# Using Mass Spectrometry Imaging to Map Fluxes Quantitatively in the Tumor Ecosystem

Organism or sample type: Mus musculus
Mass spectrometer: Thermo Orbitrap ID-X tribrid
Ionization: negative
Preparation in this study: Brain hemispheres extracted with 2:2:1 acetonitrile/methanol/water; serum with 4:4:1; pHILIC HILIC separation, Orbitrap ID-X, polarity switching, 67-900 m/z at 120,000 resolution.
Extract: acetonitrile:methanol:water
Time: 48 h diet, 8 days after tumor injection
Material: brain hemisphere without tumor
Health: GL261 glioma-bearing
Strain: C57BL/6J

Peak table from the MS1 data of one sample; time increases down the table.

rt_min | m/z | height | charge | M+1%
9.92 | 654.883 | 1.5e3 | - | -
9.92 | 94.001 | 1.4e3 | - | -
9.92 | 93.035 | 1.4e3 | - | -
9.92 | 806.830 | 1.4e3 | - | -
9.95 | 92.022 | 6.8e3 | - | -
9.95 | 123.902 | 5.8e3 | - | -
9.95 | 83.025 | 5.8e3 | - | -
9.95 | 87.009 | 4.9e3 | - | -
9.95 | 117.019 | 2.5e3 | - | -
9.95 | 162.982 | 2.3e3 | - | -
9.95 | 746.816 | 2.0e3 | - | -
9.95 | 393.877 | 1.3e3 | - | -
9.98 | 166.054 | 6.8e3 | - | -
9.98 | 105.936 | 6.3e3 | - | -
9.98 | 75.962 | 4.4e3 | - | -
9.98 | 726.794 | 2.8e3 | - | -
9.98 | 760.902 | 2.5e3 | - | -
9.98 | 117.929 | 2.5e3 | - | -
9.98 | 200.953 | 2.5e3 | - | -
9.98 | 702.850 | 2.3e3 | - | -
9.98 | 192.023 | 2.2e3 | - | -
9.98 | 87.045 | 2.0e3 | - | -
9.98 | 173.009 | 1.8e3 | - | -
9.98 | 88.004 | 1.4e3 | - | -
10.02 | 116.035 | 2.1e3 | - | -
10.02 | 637.832 | 1.9e3 | - | -
10.02 | 472.858 | 1.9e3 | - | -
10.05 | 196.976 | 3.5e3 | - | -
10.05 | 74.025 | 2.8e3 | - | -
10.05 | 115.040 | 1.9e3 | - | -
10.05 | 135.045 | 1.8e3 | - | -
10.05 | 166.957 | 1.8e3 | - | -
10.05 | 196.915 | 1.6e3 | - | -
10.05 | 527.889 | 1.6e3 | - | -
10.05 | 568.841 | 1.4e3 | - | -
10.08 | 86.975 | 2.1e4 | - | -
10.08 | 92.022 | 8.4e3 | - | -
10.08 | 87.009 | 6.1e3 | - | -
10.08 | 173.494 | 5.3e3 | - | -
10.08 | 148.040 | 3.3e3 | - | -
10.08 | 748.777 | 2.7e3 | - | -
10.08 | 567.885 | 2.6e3 | - | -
10.08 | 118.918 | 1.9e3 | - | -
10.08 | 557.835 | 1.3e3 | - | -
10.11 | 549.849 | 5.3e3 | - | -
10.11 | 107.934 | 2.4e3 | - | -
10.11 | 114.056 | 1.6e3 | - | -
10.11 | 655.866 | 1.4e3 | - | -
10.15 | 94.980 | 2.0e4 | - | -
10.15 | 94.990 | 8.5e3 | - | -
10.15 | 121.041 | 3.9e3 | - | -
10.15 | 724.826 | 3.2e3 | - | -
10.15 | 746.808 | 2.7e3 | - | -
10.15 | 142.051 | 2.6e3 | - | -
10.15 | 87.003 | 2.6e3 | - | -
10.15 | 179.056 | 2.4e3 | - | -
10.15 | 632.778 | 2.4e3 | - | -
10.15 | 218.921 | 2.1e3 | - | -
10.15 | 154.947 | 2.1e3 | - | -
10.15 | 564.841 | 1.8e3 | - | -
10.15 | 537.876 | 1.8e3 | - | -
10.18 | 392.877 | 2.5e4 | - | -
10.18 | 350.914 | 1.7e4 | - | -
10.18 | 234.920 | 8.6e3 | - | -
10.18 | 96.960 | 6.1e3 | - | -
10.18 | 235.923 | 4.2e3 | - | -
10.18 | 608.883 | 3.5e3 | - | -
10.18 | 560.838 | 3.4e3 | - | -
10.18 | 594.795 | 3.0e3 | - | -
10.18 | 236.920 | 2.8e3 | - | -
10.18 | 470.855 | 2.2e3 | - | -
10.18 | 358.906 | 1.8e3 | - | -
10.18 | 584.939 | 1.8e3 | - | -
10.18 | 538.858 | 1.4e3 | - | -
10.21 | 86.975 | 2.1e4 | - | -
10.21 | 158.950 | 7.8e3 | - | -
10.21 | 123.902 | 7.0e3 | - | -
10.21 | 105.936 | 6.9e3 | - | -
10.21 | 157.123 | 6.3e3 | - | -
10.21 | 102.056 | 3.8e3 | - | -
10.21 | 75.962 | 3.7e3 | - | -
10.21 | 200.953 | 3.2e3 | - | -
10.21 | 74.025 | 3.0e3 | - | -
10.21 | 125.900 | 2.8e3 | - | -
10.21 | 594.792 | 2.4e3 | - | -
10.21 | 118.999 | 2.4e3 | - | -
10.21 | 124.040 | 2.3e3 | - | -
10.21 | 74.991 | 2.1e3 | - | -
10.21 | 584.936 | 1.8e3 | - | -
10.21 | 129.056 | 1.8e3 | - | -
10.21 | 610.797 | 1.7e3 | - | -
10.21 | 94.001 | 1.6e3 | - | -
10.24 | 94.990 | 7.5e3 | - | -
10.24 | 83.025 | 6.3e3 | - | -
10.24 | 90.971 | 4.6e3 | - | -
10.24 | 88.988 | 4.5e3 | - | -
10.24 | 78.967 | 1.4e3 | - | -
10.24 | 91.030 | 1.3e3 | - | -
10.24 | 190.983 | 1.3e3 | - | -
10.28 | 172.958 | 4.7e3 | - | -
10.28 | 117.929 | 4.5e3 | - | -
10.28 | 85.030 | 4.2e3 | - | -
10.28 | 90.028 | 3.5e3 | - | -
10.28 | 87.003 | 3.1e3 | - | -
10.28 | 372.867 | 2.0e3 | - | -
10.28 | 101.061 | 2.0e3 | - | -
10.31 | 195.906 | 6.1e3 | - | -
10.31 | 272.883 | 6.1e3 | - | -
10.31 | 75.009 | 3.6e3 | - | -
10.31 | 244.871 | 2.4e3 | - | -
10.31 | 461.868 | 2.1e3 | - | -
10.31 | 143.108 | 1.6e3 | - | -
10.31 | 84.009 | 1.4e3 | - | -
10.31 | 115.076 | 1.4e3 | - | -
10.37 | 96.970 | 5.4e3 | - | -
10.37 | 116.927 | 4.5e3 | - | -
10.37 | 560.841 | 3.5e3 | - | -
10.37 | 608.883 | 3.3e3 | - | -
10.37 | 334.849 | 2.2e3 | - | -
10.37 | 179.056 | 2.1e3 | - | -
10.37 | 648.820 | 1.8e3 | - | -
10.37 | 351.311 | 1.6e3 | - | -
10.37 | 105.044 | 1.5e3 | - | -
10.37 | 570.828 | 1.4e3 | - | -
10.37 | 87.045 | 1.3e3 | - | -
10.41 | 112.052 | 1.6e4 | - | -
10.41 | 94.990 | 7.1e3 | - | -
10.41 | 100.986 | 7.0e3 | - | -
10.41 | 166.054 | 6.8e3 | - | -
10.41 | 98.025 | 4.6e3 | - | -
10.41 | 154.947 | 3.4e3 | - | -
10.41 | 390.878 | 2.3e3 | - | -
10.41 | 192.911 | 2.0e3 | - | -
10.41 | 77.970 | 1.9e3 | - | -
10.41 | 111.020 | 1.5e3 | - | -
10.44 | 95.980 | 9.6e3 | - | -
10.44 | 96.977 | 6.0e3 | - | -
10.44 | 92.025 | 3.8e3 | - | -
10.44 | 245.879 | 2.7e3 | - | -
10.44 | 114.934 | 2.6e3 | - | -
10.47 | 134.047 | 4.9e3 | - | -
10.47 | 85.030 | 3.8e3 | - | -
10.47 | 93.009 | 2.7e3 | - | -
10.47 | 82.030 | 2.0e3 | - | -
10.50 | 592.831 | 2.0e3 | - | -
10.54 | 105.044 | 1.6e3 | - | -
10.57 | 123.902 | 7.7e3 | - | -
10.57 | 238.892 | 5.0e3 | - | -
10.57 | 90.028 | 3.9e3 | - | -
10.57 | 75.962 | 3.9e3 | - | -
10.57 | 162.982 | 2.6e3 | - | -
10.57 | 97.041 | 2.3e3 | - | -
10.57 | 408.889 | 1.7e3 | - | -
10.57 | 579.816 | 1.4e3 | - | -
10.60 | 76.969 | 7.5e3 | - | -
10.60 | 93.000 | 4.4e3 | - | -
10.60 | 121.041 | 3.9e3 | - | -
10.60 | 80.965 | 3.8e3 | - | -
10.60 | 284.268 | 2.6e3 | - | -
10.60 | 434.833 | 2.2e3 | - | -
10.60 | 648.820 | 2.2e3 | - | -
10.60 | 678.831 | 1.4e3 | - | -
10.60 | 394.874 | 1.3e3 | - | -
10.63 | 179.056 | 2.5e3 | - | -
10.63 | 748.778 | 2.1e3 | - | -
10.63 | 111.020 | 2.1e3 | - | -
10.63 | 116.959 | 2.0e3 | - | -
10.63 | 135.045 | 2.0e3 | - | -
10.63 | 129.056 | 1.8e3 | - | -
10.63 | 94.998 | 1.4e3 | - | -
10.67 | 99.926 | 4.3e3 | - | -
10.67 | 148.040 | 3.1e3 | - | -
10.70 | 195.906 | 4.2e3 | - | -
10.70 | 272.883 | 3.6e3 | - | -
10.70 | 74.025 | 2.2e3 | - | -
10.70 | 93.009 | 1.9e3 | - | -
10.70 | 142.051 | 1.9e3 | - | -
10.70 | 274.877 | 1.8e3 | - | -
10.70 | 118.927 | 1.4e3 | - | -
10.70 | 91.030 | 1.3e3 | - | -
10.73 | 350.914 | 1.5e4 | - | -
10.73 | 178.051 | 4.2e3 | - | -
10.76 | 100.986 | 6.2e3 | - | -
10.80 | 242.978 | 1.6e3 | - | -
10.83 | 75.962 | 3.8e3 | - | -
10.83 | 91.040 | 3.7e3 | - | -
10.83 | 748.773 | 1.6e3 | - | -
10.83 | 654.884 | 1.5e3 | - | -
10.86 | 97.041 | 2.2e3 | - | -
10.86 | 116.035 | 1.8e3 | - | -
10.86 | 770.759 | 1.7e3 | - | -
10.86 | 655.867 | 1.3e3 | - | -
10.89 | 194.906 | 2.3e4 | - | -
10.89 | 154.947 | 2.7e3 | - | -
10.89 | 726.798 | 1.9e3 | - | -
10.89 | 78.967 | 1.5e3 | - | -
10.93 | 549.850 | 5.5e3 | - | -
10.93 | 74.991 | 2.7e3 | - | -
10.93 | 129.019 | 2.0e3 | - | -
10.93 | 116.959 | 1.7e3 | - | -
